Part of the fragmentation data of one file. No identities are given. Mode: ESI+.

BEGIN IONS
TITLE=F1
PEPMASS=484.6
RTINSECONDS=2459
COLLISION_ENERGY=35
356.9 35
424.7 32
425.5 24
426.6 37
439.7 43
440.9 53
466.1 86
467.2 39
470.5 26
472.4 100
474.6 61
475.4 49
476.2 25
484.8 30
END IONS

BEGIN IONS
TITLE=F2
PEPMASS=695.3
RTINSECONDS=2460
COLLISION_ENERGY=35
353.1 2
473.4 7
537.2 2
555.2 4
566.6 4
588.6 8
622.2 2
677.0 3
677.7 5
686.1 100
END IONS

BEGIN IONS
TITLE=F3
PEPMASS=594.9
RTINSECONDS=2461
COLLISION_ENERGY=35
520.8 31
522.6 29
530.1 33
531.0 31
538.1 29
550.6 45
576.3 60
577.1 56
579.0 42
582.6 77
583.4 66
585.3 100
586.3 60
594.8 44
END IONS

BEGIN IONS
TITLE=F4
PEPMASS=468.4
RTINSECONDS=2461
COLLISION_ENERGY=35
395.0 31
409.1 36
410.5 58
424.0 67
424.9 35
441.9 63
450.0 100
451.2 42
453.1 37
456.0 30
458.7 66
459.4 98
460.0 82
461.9 38
END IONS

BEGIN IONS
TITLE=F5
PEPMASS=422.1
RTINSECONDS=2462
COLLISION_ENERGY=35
350.9 29
376.9 42
377.9 50
378.9 43
395.8 38
396.7 30
404.1 52
405.2 29
406.3 29
408.0 38
412.5 75
413.6 65
417.9 27
421.7 100
END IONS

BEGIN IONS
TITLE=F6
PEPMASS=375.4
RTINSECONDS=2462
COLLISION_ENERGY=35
246.9 42
247.9 94
249.0 35
264.9 39
318.9 40
330.9 100
332.0 93
347.9 42
348.8 40
356.8 49
357.8 44
360.1 35
363.2 43
365.8 34
END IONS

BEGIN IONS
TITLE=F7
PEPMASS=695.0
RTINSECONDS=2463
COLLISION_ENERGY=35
353.2 4
460.4 3
473.5 11
509.9 2
537.2 4
555.3 7
566.6 6
588.5 13
622.2 3
630.7 4
677.1 5
677.7 7
685.9 100
686.5 29
END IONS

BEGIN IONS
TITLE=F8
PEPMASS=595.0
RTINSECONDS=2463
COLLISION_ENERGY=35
482.4 32
508.2 25
530.7 31
531.4 31
533.6 41
537.2 29
550.9 36
575.3 33
576.7 97
578.6 28
579.7 27
585.6 100
586.6 39
594.8 46
END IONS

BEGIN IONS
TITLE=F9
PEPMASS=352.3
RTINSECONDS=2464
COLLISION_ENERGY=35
223.7 48
281.9 25
289.6 25
294.7 89
297.9 30
307.7 82
308.8 52
324.9 27
325.9 47
326.8 25
333.9 35
341.4 30
343.0 100
343.8 41
END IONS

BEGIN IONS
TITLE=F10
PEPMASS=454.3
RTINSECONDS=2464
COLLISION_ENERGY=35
379.8 20
397.9 18
410.0 44
411.0 31
427.0 25
435.6 100
436.7 22
437.3 25
439.3 36
444.6 37
445.7 27
447.0 20
449.7 18
453.9 58
END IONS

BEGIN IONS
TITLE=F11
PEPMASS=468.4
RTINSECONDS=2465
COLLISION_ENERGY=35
378.0 31
393.6 42
395.6 27
403.5 35
411.3 45
423.8 34
424.9 41
441.1 28
450.1 68
451.2 63
453.8 38
456.2 31
458.9 100
460.0 71
END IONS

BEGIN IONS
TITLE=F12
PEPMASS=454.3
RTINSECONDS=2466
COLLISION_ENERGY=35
363.9 32
380.9 26
397.7 30
409.6 48
411.7 25
427.7 26
428.9 31
435.5 85
436.4 43
439.4 26
441.9 32
445.2 100
448.7 26
454.0 59
END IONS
